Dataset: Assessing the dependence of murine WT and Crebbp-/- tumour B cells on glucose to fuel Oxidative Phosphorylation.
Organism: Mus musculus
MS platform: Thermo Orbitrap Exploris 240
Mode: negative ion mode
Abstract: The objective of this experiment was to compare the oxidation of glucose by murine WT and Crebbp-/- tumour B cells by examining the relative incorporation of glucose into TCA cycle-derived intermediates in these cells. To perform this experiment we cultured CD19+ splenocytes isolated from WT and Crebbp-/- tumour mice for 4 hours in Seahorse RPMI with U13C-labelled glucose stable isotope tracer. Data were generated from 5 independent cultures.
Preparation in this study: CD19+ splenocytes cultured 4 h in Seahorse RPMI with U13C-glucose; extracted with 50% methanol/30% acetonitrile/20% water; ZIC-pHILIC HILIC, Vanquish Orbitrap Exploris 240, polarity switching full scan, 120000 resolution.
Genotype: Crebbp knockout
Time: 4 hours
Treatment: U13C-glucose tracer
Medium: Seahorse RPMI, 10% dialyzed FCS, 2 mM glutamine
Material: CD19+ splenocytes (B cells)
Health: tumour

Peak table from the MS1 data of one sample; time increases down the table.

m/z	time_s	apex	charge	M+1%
165.058	1178	9.4e4	-	-
157.123	1182	7.0e5	-	-
165.058	1184	9.4e4	-	-
320.895	1185	7.7e4	-	-
157.123	1186	7.9e5	-	-
80.965	1187	7.0e5	-	-
165.058	1187	9.6e4	-	-
126.905	1191	9.6e4	-	-
358.880	1192	5.8e4	-	-
176.010	1192	1.4e5	-	-
272.883	1193	9.8e4	-	-
280.903	1195	4.9e4	-	-
165.058	1199	1.0e5	-	-
149.108	1204	7.5e5	-	-
73.030	1205	4.7e5	-	-
135.091	1207	6.8e4	-	-
335.902	1207	3.8e4	-	-
165.058	1208	1.0e5	-	-
106.041	1211	1.5e5	-	-
80.965	1214	7.0e5	-	-
200.119	1214	6.2e5	-	-
73.030	1214	4.9e5	-	-
202.079	1217	6.2e5	-	-
277.931	1218	5.5e4	-	-
200.119	1221	6.7e5	-	-
336.898	1221	1.4e5	-	-
259.921	1222	3.7e4	-	-
257.925	1225	6.0e4	-	-
302.928	1225	5.2e4	-	-
440.872	1228	4.3e4	-	-
106.041	1230	1.2e5	-	-
275.935	1230	6.8e4	-	-
380.905	1234	5.3e4	-	-
165.058	1237	1.1e5	-	-
297.917	1237	4.5e4	-	-
73.030	1238	5.1e5	-	-
164.984	1239	4.5e4	-	-
197.958	1240	7.7e4	-	-
80.965	1241	7.2e5	-	-
242.961	1247	5.6e4	-	-
